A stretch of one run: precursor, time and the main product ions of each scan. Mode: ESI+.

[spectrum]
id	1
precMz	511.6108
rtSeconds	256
89.0566 | 71
103.0350 | 24
124.0763 | 26
133.0796 | 100
144.0707 | 43
166.0824 | 18
177.1046 | 56
221.1304 | 19
315.2169 | 16
348.0973 | 24

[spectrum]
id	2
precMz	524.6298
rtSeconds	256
89.0561 | 74
102.0630 | 15
124.0751 | 21
133.0798 | 100
144.0709 | 36
166.0827 | 24
177.1045 | 59
188.0955 | 14
221.1281 | 21
331.2115 | 39

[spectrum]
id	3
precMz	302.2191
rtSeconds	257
85.0253 | 100
86.0283 | 3
115.0493 | 2
144.0963 | 9
159.1295 | 3
201.0456 | 3
243.1485 | 17
302.2189 | 20

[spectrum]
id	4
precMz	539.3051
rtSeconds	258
89.0562 | 72
102.0637 | 21
124.0756 | 15
133.0798 | 100
144.0709 | 36
146.0880 | 18
166.0839 | 27
177.1035 | 61
188.0935 | 15
221.1289 | 21

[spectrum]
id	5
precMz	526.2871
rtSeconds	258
89.0565 | 61
102.0632 | 18
103.0348 | 30
124.0750 | 35
133.0799 | 100
144.0722 | 28
166.0814 | 19
177.1060 | 39
331.2132 | 52
332.2144 | 17

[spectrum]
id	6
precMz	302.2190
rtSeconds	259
85.0254 | 100
86.0285 | 4
141.1221 | 2
144.0958 | 8
159.1332 | 3
201.0443 | 2
243.1481 | 14
244.1531 | 2
302.2193 | 17

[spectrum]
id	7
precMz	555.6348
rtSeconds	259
87.0415 | 9
89.0563 | 67
102.0630 | 20
124.0757 | 14
133.0801 | 100
144.0708 | 40
166.0827 | 31
177.1045 | 59
188.0943 | 18
221.1289 | 20

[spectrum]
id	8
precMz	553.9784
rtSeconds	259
87.0409 | 11
89.0565 | 55
102.0639 | 16
124.0756 | 17
133.0799 | 100
144.0707 | 36
166.0829 | 18
177.1041 | 52
188.0956 | 16
221.1286 | 16

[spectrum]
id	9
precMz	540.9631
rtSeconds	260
89.0564 | 72
102.0638 | 21
103.0335 | 21
124.0745 | 14
133.0795 | 100
144.0707 | 18
146.0882 | 12
168.0462 | 21
177.1043 | 37
221.1270 | 17

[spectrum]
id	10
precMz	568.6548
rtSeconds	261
89.0562 | 68
102.0635 | 18
124.0753 | 20
133.0802 | 100
144.0699 | 35
146.0873 | 14
166.0834 | 33
177.1040 | 57
188.0959 | 14
221.1284 | 17

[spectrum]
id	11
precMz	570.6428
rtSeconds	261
87.0401 | 14
89.0563 | 66
103.0352 | 19
124.0752 | 19
133.0800 | 100
144.0703 | 47
166.0832 | 38
177.1037 | 70
188.0937 | 17
221.1269 | 21

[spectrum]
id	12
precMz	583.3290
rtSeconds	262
89.0563 | 59
102.0636 | 18
124.0754 | 24
133.0796 | 100
144.0705 | 42
146.0870 | 12
166.0829 | 26
177.1033 | 53
188.0949 | 18
221.1286 | 21

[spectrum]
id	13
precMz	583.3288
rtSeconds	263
89.0564 | 72
102.0636 | 29
124.0749 | 20
133.0798 | 100
144.0705 | 42
155.0920 | 12
166.0819 | 17
177.1043 | 58
188.0948 | 15
221.1276 | 14

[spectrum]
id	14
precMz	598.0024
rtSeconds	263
89.0564 | 58
102.0636 | 19
124.0758 | 18
133.0801 | 100
144.0700 | 36
146.0873 | 12
166.0827 | 25
177.1039 | 49
188.0943 | 19
221.1274 | 21

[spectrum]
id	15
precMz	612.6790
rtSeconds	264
89.0562 | 60
102.0631 | 16
124.0756 | 18
133.0797 | 100
144.0706 | 41
146.0875 | 13
166.0821 | 28
177.1038 | 62
188.0953 | 22
221.1281 | 21

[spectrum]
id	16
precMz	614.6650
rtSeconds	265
87.0412 | 13
89.0561 | 55
124.0760 | 17
133.0792 | 100
144.0708 | 41
146.0870 | 13
166.0822 | 38
177.1042 | 58
188.0946 | 21
221.1284 | 18

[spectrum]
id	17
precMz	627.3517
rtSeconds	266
89.0561 | 54
102.0627 | 14
124.0751 | 17
133.0796 | 100
144.0702 | 45
146.0877 | 10
166.0821 | 31
177.1038 | 58
188.0947 | 17
221.1273 | 20

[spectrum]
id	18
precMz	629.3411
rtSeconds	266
89.0560 | 52
102.0639 | 13
124.0750 | 15
133.0796 | 100
144.0699 | 46
166.0824 | 39
177.1030 | 59
188.0936 | 18
210.1057 | 11
221.1276 | 15

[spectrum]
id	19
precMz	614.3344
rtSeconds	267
89.0564 | 66
102.0640 | 20
103.0358 | 28
124.0747 | 27
133.0792 | 100
144.0722 | 37
146.0842 | 15
166.0828 | 16
177.1049 | 58
221.1283 | 16

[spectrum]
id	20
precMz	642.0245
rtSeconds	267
89.0555 | 52
102.0628 | 16
124.0739 | 18
133.0790 | 100
144.0701 | 31
155.0910 | 9
166.0815 | 25
177.1029 | 43
188.0933 | 13
221.1271 | 20

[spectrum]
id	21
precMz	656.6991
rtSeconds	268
89.0558 | 50
102.0628 | 16
124.0748 | 21
133.0790 | 100
144.0698 | 33
155.0913 | 10
166.0813 | 25
177.1027 | 58
188.0940 | 17
221.1259 | 21

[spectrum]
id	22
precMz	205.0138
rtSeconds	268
84.9562 | 100
98.9807 | 63
102.9650 | 23
116.9905 | 52
135.0012 | 28
144.9857 | 39
153.0108 | 14
162.9942 | 30
174.9746 | 16
181.0021 | 15

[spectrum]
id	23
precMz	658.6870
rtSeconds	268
89.0556 | 53
102.0631 | 17
124.0751 | 22
133.0789 | 100
144.0697 | 38
146.0869 | 11
166.0822 | 35
177.1027 | 58
188.0936 | 21
221.1264 | 19

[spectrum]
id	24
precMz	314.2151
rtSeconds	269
85.0241 | 100
105.0278 | 18
144.0928 | 14
149.0512 | 39
153.1190 | 10
157.0404 | 9
171.1277 | 7
179.0599 | 16
255.1448 | 16
314.2143 | 20

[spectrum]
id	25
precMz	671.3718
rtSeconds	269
89.0554 | 49
102.0623 | 16
124.0745 | 20
133.0784 | 100
144.0690 | 35
155.0909 | 14
166.0806 | 34
177.1023 | 59
188.0927 | 22
221.1258 | 17

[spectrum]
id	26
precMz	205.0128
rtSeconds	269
84.9554 | 100
98.9813 | 44
102.9633 | 13
116.9905 | 29
120.9726 | 5
134.9987 | 18
144.9842 | 15
153.0096 | 10
162.9924 | 17
181.0031 | 7

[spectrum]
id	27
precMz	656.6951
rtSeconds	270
87.0403 | 16
89.0555 | 52
102.0629 | 23
103.0334 | 17
124.0736 | 21
133.0789 | 100
144.0694 | 24
166.0813 | 30
177.1020 | 44
221.1269 | 25

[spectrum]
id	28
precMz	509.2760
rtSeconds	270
89.0548 | 76
102.0629 | 23
124.0735 | 19
133.0784 | 100
144.0696 | 50
146.0862 | 15
166.0798 | 25
177.1019 | 57
188.0926 | 20
221.1261 | 19

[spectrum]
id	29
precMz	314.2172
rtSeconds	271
85.0251 | 100
86.0275 | 5
105.0290 | 9
144.0942 | 12
149.0526 | 23
153.1192 | 14
157.0427 | 11
179.0616 | 6
255.1461 | 23
314.2170 | 21

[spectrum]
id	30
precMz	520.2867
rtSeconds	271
89.0560 | 74
102.0635 | 34
103.0342 | 14
124.0743 | 25
133.0792 | 100
144.0702 | 45
166.0832 | 33
167.0773 | 29
177.1032 | 65
221.1270 | 16

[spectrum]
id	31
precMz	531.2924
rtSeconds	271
89.0560 | 56
102.0633 | 15
124.0751 | 19
133.0796 | 100
144.0706 | 43
166.0821 | 29
177.1038 | 53
188.0953 | 14
221.1269 | 18
525.2622 | 11

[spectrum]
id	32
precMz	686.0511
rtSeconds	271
87.0400 | 14
89.0560 | 62
102.0633 | 17
124.0752 | 21
133.0787 | 100
144.0705 | 32
155.0923 | 19
166.0829 | 25
177.1035 | 65
221.1271 | 15

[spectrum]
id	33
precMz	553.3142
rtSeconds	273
89.0576 | 65
102.0651 | 22
124.0773 | 31
133.0816 | 100
144.0727 | 42
146.0895 | 18
166.0853 | 31
177.1067 | 65
188.0975 | 16
221.1312 | 20

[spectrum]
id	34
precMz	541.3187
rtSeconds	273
73.0279 | 16
89.0575 | 71
102.0648 | 28
124.0768 | 25
133.0814 | 100
144.0725 | 35
166.0849 | 27
177.1057 | 59
188.0968 | 17
221.1320 | 19

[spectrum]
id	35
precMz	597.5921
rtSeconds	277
89.0576 | 60
102.0650 | 20
124.0770 | 26
133.0818 | 100
144.0728 | 35
146.0895 | 19
166.0850 | 27
177.1067 | 59
188.0981 | 18
221.1311 | 19

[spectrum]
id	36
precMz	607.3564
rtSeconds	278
89.0577 | 57
102.0650 | 20
124.0771 | 23
133.0819 | 100
144.0727 | 39
146.0896 | 18
166.0851 | 31
177.1068 | 58
188.0974 | 19
221.1312 | 18

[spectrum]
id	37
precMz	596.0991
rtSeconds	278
87.0421 | 14
89.0575 | 63
102.0648 | 27
124.0768 | 32
133.0818 | 100
144.0725 | 38
166.0852 | 29
177.1064 | 65
188.0979 | 14
221.1311 | 20

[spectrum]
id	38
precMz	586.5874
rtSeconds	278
89.0574 | 65
102.0651 | 35
103.0368 | 29
124.0776 | 27
133.0819 | 100
144.0726 | 26
146.0894 | 17
166.0852 | 24
177.1072 | 49
221.1321 | 14

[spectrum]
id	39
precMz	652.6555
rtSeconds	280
89.0622 | 63
102.0700 | 18
124.0835 | 23
133.0885 | 100
144.0798 | 34
146.0970 | 18
166.0935 | 26
177.1155 | 56
188.1066 | 17
221.1428 | 21

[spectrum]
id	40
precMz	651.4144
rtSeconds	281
89.0622 | 51
102.0701 | 19
124.0837 | 25
133.0886 | 100
144.0800 | 30
146.0970 | 16
166.0939 | 29
177.1155 | 58
188.1069 | 16
221.1431 | 19

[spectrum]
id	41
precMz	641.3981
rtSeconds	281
89.0620 | 60
102.0700 | 20
124.0834 | 26
133.0886 | 100
144.0803 | 34
146.0971 | 20
166.0933 | 27
177.1157 | 59
188.1071 | 18
221.1427 | 19

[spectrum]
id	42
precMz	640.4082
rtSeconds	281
89.0622 | 58
102.0697 | 24
124.0833 | 29
133.0887 | 100
144.0802 | 28
146.0970 | 21
166.0932 | 22
177.1150 | 55
188.1071 | 17
221.1434 | 18

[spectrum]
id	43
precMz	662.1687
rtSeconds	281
89.0620 | 53
102.0701 | 22
124.0834 | 26
133.0888 | 100
144.0804 | 34
146.0968 | 16
166.0935 | 26
177.1155 | 63
188.1072 | 19
221.1429 | 20

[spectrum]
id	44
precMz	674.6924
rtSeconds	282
89.0651 | 61
102.0732 | 20
124.0874 | 25
133.0931 | 100
144.0851 | 34
146.1017 | 17
166.0990 | 25
177.1216 | 56
188.1135 | 17
221.1499 | 19

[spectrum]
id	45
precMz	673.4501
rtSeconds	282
89.0651 | 51
102.0735 | 20
124.0878 | 25
133.0931 | 100
144.0847 | 31
146.1021 | 17
166.0992 | 24
177.1216 | 58
188.1128 | 17
221.1507 | 21

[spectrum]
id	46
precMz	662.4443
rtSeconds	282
89.0650 | 54
102.0738 | 22
124.0876 | 29
133.0932 | 100
144.0850 | 33
146.1029 | 19
166.0990 | 26
177.1219 | 62
188.1130 | 16
221.1508 | 19

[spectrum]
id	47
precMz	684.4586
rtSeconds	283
89.0650 | 55
102.0735 | 20
124.0876 | 25
133.0930 | 100
144.0848 | 33
146.1018 | 19
166.0989 | 28
177.1215 | 63
188.1134 | 18
221.1499 | 21

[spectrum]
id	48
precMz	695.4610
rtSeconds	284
89.0646 | 60
102.0727 | 20
124.0870 | 24
133.0923 | 100
144.0839 | 29
146.1007 | 17
166.0978 | 23
177.1203 | 59
188.1120 | 16
221.1483 | 20

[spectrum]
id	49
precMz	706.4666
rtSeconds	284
89.0644 | 50
102.0729 | 19
124.0871 | 25
133.0921 | 100
144.0839 | 28
146.1012 | 18
166.0979 | 25
177.1204 | 59
188.1122 | 19
221.1485 | 22

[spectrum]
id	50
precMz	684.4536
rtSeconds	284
89.0644 | 59
102.0728 | 23
124.0871 | 26
133.0923 | 100
144.0838 | 30
146.1009 | 19
166.0977 | 20
177.1204 | 63
188.1120 | 15
221.1476 | 21

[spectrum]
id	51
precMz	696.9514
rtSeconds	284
89.0645 | 55
102.0728 | 21
124.0867 | 27
133.0921 | 100
144.0837 | 32
146.1009 | 17
166.0980 | 25
177.1204 | 63
188.1118 | 18
221.1480 | 23

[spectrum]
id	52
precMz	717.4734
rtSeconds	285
89.0647 | 50
102.0728 | 18
124.0868 | 23
133.0922 | 100
144.0837 | 29
146.1009 | 18
166.0981 | 24
177.1203 | 62
188.1119 | 17
221.1486 | 22

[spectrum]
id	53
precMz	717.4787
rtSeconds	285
89.0650 | 58
102.0733 | 18
124.0875 | 26
133.0929 | 100
144.0848 | 27
146.1018 | 19
166.0990 | 25
177.1214 | 61
188.1134 | 16
221.1494 | 19

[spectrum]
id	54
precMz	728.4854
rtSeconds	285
89.0651 | 50
102.0734 | 19
124.0872 | 25
133.0928 | 100
144.0845 | 28
146.1020 | 16
166.0988 | 25
177.1213 | 61
188.1133 | 16
221.1497 | 22

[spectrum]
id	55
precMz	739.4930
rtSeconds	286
89.0651 | 51
102.0735 | 19
124.0873 | 25
133.0930 | 100
144.0846 | 28
146.1015 | 20
166.0987 | 24
177.1214 | 67
188.1133 | 16
221.1497 | 24

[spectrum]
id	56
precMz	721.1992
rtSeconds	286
89.0650 | 56
102.0735 | 21
124.0872 | 29
133.0928 | 100
144.0846 | 32
146.1016 | 19
166.0992 | 28
177.1213 | 58
221.1502 | 20
721.1996 | 62

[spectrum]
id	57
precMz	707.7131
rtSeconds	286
89.0654 | 58
102.0737 | 25
103.0448 | 21
124.0876 | 31
133.0928 | 100
144.0846 | 30
146.1019 | 24
166.0988 | 20
177.1212 | 65
188.1134 | 19

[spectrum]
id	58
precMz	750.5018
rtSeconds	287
89.0653 | 57
102.0737 | 18
124.0876 | 25
133.0932 | 100
144.0849 | 26
146.1022 | 18
166.0995 | 24
177.1216 | 60
188.1139 | 17
221.1501 | 20

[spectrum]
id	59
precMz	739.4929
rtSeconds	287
89.0653 | 59
102.0737 | 19
124.0878 | 28
133.0931 | 100
144.0849 | 25
146.1019 | 17
166.0997 | 24
177.1217 | 61
188.1140 | 18
221.1509 | 21

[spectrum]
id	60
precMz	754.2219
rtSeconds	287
89.0653 | 59
102.0736 | 19
124.0881 | 27
133.0933 | 97
144.0849 | 34
166.0996 | 34
177.1220 | 64
188.1131 | 22
221.1502 | 18
754.2227 | 100

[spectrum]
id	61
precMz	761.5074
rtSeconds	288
89.0652 | 52
102.0737 | 17
124.0882 | 24
133.0931 | 100
144.0854 | 27
146.1021 | 17
166.0987 | 24
177.1221 | 61
188.1137 | 16
221.1507 | 19

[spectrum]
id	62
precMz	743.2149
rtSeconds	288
89.0655 | 57
102.0737 | 20
103.0448 | 21
124.0882 | 24
133.0931 | 100
144.0851 | 30
146.1022 | 19
166.0996 | 24
177.1220 | 57
743.2162 | 40

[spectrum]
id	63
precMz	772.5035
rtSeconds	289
89.0640 | 53
102.0721 | 18
124.0858 | 23
133.0912 | 100
144.0827 | 27
146.1000 | 20
166.0971 | 24
177.1189 | 61
188.1111 | 18
221.1464 | 19

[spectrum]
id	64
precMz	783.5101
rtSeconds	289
89.0638 | 52
102.0721 | 14
124.0857 | 24
133.0912 | 100
144.0827 | 24
146.1001 | 19
166.0966 | 24
177.1190 | 63
188.1107 | 18
221.1471 | 22

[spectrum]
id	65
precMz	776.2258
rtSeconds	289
89.0638 | 50
124.0856 | 25
133.0910 | 100
144.0830 | 35
166.0965 | 31
177.1191 | 67
188.1108 | 21
221.1461 | 19
774.2079 | 19
776.2241 | 87

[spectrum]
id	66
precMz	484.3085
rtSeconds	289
89.0632 | 10
133.0916 | 11
137.0675 | 7
141.0243 | 20
145.1073 | 14
147.1218 | 9
215.1861 | 15
255.2202 | 100
256.2262 | 23
273.2328 | 42

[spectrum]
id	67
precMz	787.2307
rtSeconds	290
89.0639 | 49
102.0721 | 19
124.0859 | 19
133.0911 | 100
144.0829 | 28
166.0964 | 26
177.1189 | 54
188.1108 | 19
785.2147 | 21
787.2318 | 91

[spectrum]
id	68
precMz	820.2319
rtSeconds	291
89.0619 | 38
124.0827 | 14
133.0881 | 69
144.0794 | 22
166.0929 | 22
177.1144 | 42
188.1062 | 17
221.1416 | 13
818.4689 | 13
820.2333 | 100

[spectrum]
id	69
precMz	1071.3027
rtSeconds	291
89.0616 | 8
133.0883 | 17
144.0814 | 7
166.0940 | 6
177.1130 | 7
1068.2726 | 6
1068.6132 | 6
1068.9495 | 8
1069.2830 | 5
1071.3033 | 100

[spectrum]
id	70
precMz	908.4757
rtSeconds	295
89.0563 | 19
133.0790 | 36
144.0704 | 11
166.0813 | 9
177.1021 | 19
905.9669 | 8
906.2076 | 14
906.4567 | 10
906.7198 | 12
908.4773 | 100

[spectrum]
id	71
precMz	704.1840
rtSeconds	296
87.0399 | 17
89.0560 | 66
102.0623 | 33
103.0338 | 32
124.0747 | 45
133.0789 | 100
144.0705 | 24
146.0864 | 28
166.0817 | 26
177.1031 | 56

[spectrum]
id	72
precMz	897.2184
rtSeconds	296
89.0553 | 18
103.0345 | 14
133.0787 | 50
144.0705 | 16
177.1027 | 23
188.0940 | 15
894.9465 | 17
895.2037 | 17
895.4580 | 20
897.2209 | 100

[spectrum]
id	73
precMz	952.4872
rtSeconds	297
89.0540 | 12
133.0776 | 28
144.0676 | 9
146.0862 | 6
177.1008 | 15
188.0914 | 6
950.2310 | 6
950.4743 | 10
950.9861 | 8
952.4911 | 100

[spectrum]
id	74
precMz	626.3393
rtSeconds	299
89.0546 | 60
102.0628 | 24
124.0735 | 34
133.0784 | 100
144.0690 | 28
146.0848 | 19
166.0790 | 19
177.1017 | 58
188.0914 | 17
221.1232 | 18

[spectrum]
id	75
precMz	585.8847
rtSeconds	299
89.0549 | 66
102.0615 | 34
124.0734 | 29
133.0780 | 100
144.0685 | 44
146.0851 | 29
166.0797 | 28
177.1019 | 63
188.0928 | 25
221.1240 | 16

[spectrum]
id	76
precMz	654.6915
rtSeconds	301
89.0546 | 66
103.0330 | 23
124.0738 | 43
133.0783 | 100
144.0677 | 28
146.0849 | 37
166.0794 | 28
177.1007 | 54
221.1253 | 23
613.2657 | 32

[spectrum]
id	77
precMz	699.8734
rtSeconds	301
89.0545 | 56
102.0621 | 34
124.0732 | 48
133.0779 | 100
144.0691 | 25
146.0845 | 28
166.0812 | 26
168.0971 | 16
177.1013 | 49
221.1236 | 22

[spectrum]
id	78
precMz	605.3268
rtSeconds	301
89.0549 | 51
102.0613 | 42
103.0331 | 21
124.0731 | 47
133.0773 | 100
144.0680 | 33
146.0846 | 30
166.0798 | 31
177.1017 | 55
188.0920 | 23

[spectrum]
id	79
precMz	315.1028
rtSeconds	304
98.9691 | 6
105.0260 | 21
134.9980 | 8
149.0505 | 100
150.0553 | 12
177.0213 | 9
214.9059 | 8
232.9085 | 9
232.9749 | 6
250.9268 | 12

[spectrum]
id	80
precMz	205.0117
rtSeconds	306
84.9547 | 100
98.9815 | 77
102.9638 | 21
116.9905 | 35
135.0002 | 14
144.9840 | 22
153.0103 | 10
162.9914 | 33
174.9723 | 18
181.0030 | 9

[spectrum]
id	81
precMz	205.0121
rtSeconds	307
84.9554 | 100
98.9809 | 40
102.9638 | 18
116.9894 | 26
134.9985 | 15
144.9836 | 13
153.0101 | 7
162.9933 | 22
174.9734 | 7
181.0014 | 8

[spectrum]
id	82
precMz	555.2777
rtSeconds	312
85.0244 | 23
122.0184 | 8
130.0784 | 19
133.0933 | 7
144.0934 | 16
183.0546 | 9
189.1541 | 7
203.1671 | 8
333.1858 | 29
555.2781 | 100

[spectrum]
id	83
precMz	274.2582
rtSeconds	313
88.0707 | 7
106.0803 | 8
158.9192 | 13
176.9272 | 7
194.9383 | 6
216.9274 | 6
230.2331 | 6
234.9379 | 27
256.2490 | 25
274.2579 | 100

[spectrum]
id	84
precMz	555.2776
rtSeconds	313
85.0246 | 20
119.0797 | 9
130.0776 | 14
133.0939 | 6
144.0948 | 13
183.0554 | 9
333.1859 | 23
334.1939 | 10
378.2407 | 7
555.2798 | 100

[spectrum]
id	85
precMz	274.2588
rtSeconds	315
88.0702 | 5
106.0793 | 5
158.9180 | 8
176.9290 | 6
194.9383 | 5
234.9372 | 24
250.9240 | 8
252.9483 | 5
256.2492 | 15
274.2586 | 100

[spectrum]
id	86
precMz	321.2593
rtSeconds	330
209.1400 | 100
210.1384 | 10
230.9187 | 5
234.9471 | 11
248.9270 | 4
321.2579 | 14

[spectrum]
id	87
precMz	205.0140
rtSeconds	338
84.9564 | 100
98.9818 | 62
102.9647 | 21
116.9913 | 35
135.0005 | 22
144.9837 | 33
153.0110 | 9
162.9927 | 27
174.9785 | 5
181.0032 | 13

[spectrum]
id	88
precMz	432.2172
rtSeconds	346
91.0504 | 4
107.0801 | 23
111.0390 | 5
119.0796 | 100
120.0824 | 11
129.0487 | 6
133.0582 | 7
135.0739 | 70
136.0774 | 8
147.0565 | 3

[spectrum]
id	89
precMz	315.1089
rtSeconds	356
105.0284 | 28
149.0527 | 100
150.0566 | 5
158.9205 | 7
194.9392 | 8
204.9188 | 4
232.9158 | 9
250.9245 | 13

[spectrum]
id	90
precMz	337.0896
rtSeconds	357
158.9195 | 5
186.9130 | 4
194.9400 | 5
214.9071 | 6
222.9336 | 5
232.9166 | 14
250.9265 | 17
258.9480 | 4
279.0858 | 4
337.0901 | 100

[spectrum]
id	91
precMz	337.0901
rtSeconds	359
158.9202 | 11
176.9300 | 9
186.9122 | 9
204.9247 | 7
214.9075 | 14
222.9305 | 6
232.9180 | 15
250.9290 | 34
279.0891 | 8
337.0898 | 100

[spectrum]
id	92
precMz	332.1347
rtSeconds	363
105.0293 | 29
149.0530 | 100
150.0570 | 10
158.9234 | 8
186.9158 | 8
194.9379 | 11
204.9248 | 7
214.9070 | 11
232.9176 | 17
250.9294 | 28

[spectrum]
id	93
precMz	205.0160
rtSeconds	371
84.9575 | 100
98.9830 | 56
102.9667 | 20
116.9929 | 34
120.9754 | 5
135.0009 | 22
144.9844 | 19
153.0122 | 10
162.9967 | 25
181.0092 | 8

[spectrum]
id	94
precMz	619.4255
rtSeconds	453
133.0852 | 4
337.0908 | 4
477.9784 | 5
540.0035 | 13
558.0151 | 3
619.4293 | 100

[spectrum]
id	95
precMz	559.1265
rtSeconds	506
240.9150 | 11
288.9180 | 5
330.8894 | 5
559.1262 | 100

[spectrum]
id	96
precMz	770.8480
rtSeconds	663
90.9769 | 7
120.9874 | 4
149.0194 | 4
158.9622 | 18
226.9499 | 100
227.9516 | 4
265.9596 | 3
294.9377 | 8
362.9243 | 20
430.9164 | 12

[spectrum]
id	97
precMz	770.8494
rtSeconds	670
90.9787 | 4
158.9635 | 12
226.9507 | 100
227.9530 | 5
256.9589 | 2
265.9642 | 4
294.9390 | 8
362.9250 | 17
430.9112 | 16
431.9127 | 2

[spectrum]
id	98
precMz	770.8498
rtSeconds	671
90.9774 | 6
120.9893 | 3
158.9641 | 16
226.9049 | 3
226.9503 | 100
227.9566 | 2
265.9617 | 4
294.9361 | 7
362.9256 | 25
430.9100 | 13

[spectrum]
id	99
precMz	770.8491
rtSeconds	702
90.9774 | 6
129.9858 | 2
158.9630 | 19
226.9506 | 100
227.9511 | 3
294.9379 | 9
299.0060 | 2
362.9277 | 24
430.9117 | 13
498.9024 | 5

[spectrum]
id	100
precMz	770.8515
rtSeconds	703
90.9763 | 4
158.9630 | 17
226.9506 | 100
227.9550 | 6
265.9590 | 4
294.9390 | 8
295.9708 | 3
362.9261 | 27
430.9131 | 17

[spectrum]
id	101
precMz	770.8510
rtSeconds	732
90.9767 | 3
158.9637 | 15
226.9510 | 100
227.9537 | 3
288.9231 | 5
294.9395 | 7
362.9269 | 19
430.9123 | 14

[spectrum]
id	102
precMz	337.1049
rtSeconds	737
84.9606 | 16
158.9280 | 31
176.9380 | 24
186.9223 | 17
194.9498 | 21
214.9173 | 46
222.9429 | 20
232.9277 | 60
250.9383 | 100
337.1062 | 18

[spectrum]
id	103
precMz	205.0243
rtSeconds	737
84.9606 | 100
98.9870 | 47
102.9708 | 23
116.9972 | 26
120.9816 | 6
135.0083 | 18
144.9919 | 28
153.0172 | 9
163.0033 | 27
181.0122 | 11

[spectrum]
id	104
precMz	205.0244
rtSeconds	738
84.9607 | 100
98.9866 | 50
102.9703 | 20
116.9971 | 31
120.9811 | 9
135.0069 | 30
144.9924 | 27
153.0183 | 11
163.0025 | 25
181.0138 | 9

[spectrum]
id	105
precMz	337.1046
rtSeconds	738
158.9283 | 29
176.9382 | 19
186.9219 | 19
194.9489 | 17
204.9326 | 15
214.9169 | 33
222.9431 | 18
232.9278 | 57
250.9387 | 100
337.1054 | 13

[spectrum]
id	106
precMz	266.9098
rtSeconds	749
84.9605 | 46
98.9873 | 65
102.9694 | 18
116.9971 | 34
120.9815 | 7
135.0073 | 22
144.9914 | 84
153.0166 | 15
163.0018 | 100
181.0126 | 32

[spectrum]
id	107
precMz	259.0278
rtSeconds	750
174.9839 | 12
180.9842 | 21
181.0503 | 27
198.9958 | 100
200.9923 | 32
216.9410 | 20
217.0067 | 40
234.9513 | 92
236.9471 | 14
252.9607 | 26

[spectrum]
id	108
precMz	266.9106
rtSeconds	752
84.9598 | 57
98.9876 | 52
102.9694 | 15
116.9978 | 45
135.0067 | 24
144.9923 | 100
145.9935 | 7
153.0193 | 12
163.0019 | 87
181.0121 | 38

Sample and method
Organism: Homo sapiens
MS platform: impact
This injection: clinical group: type 1 diabetes; method: C18 RP-UHPLC, positive mode, Bruker Maxis Impact; material: Urine
Data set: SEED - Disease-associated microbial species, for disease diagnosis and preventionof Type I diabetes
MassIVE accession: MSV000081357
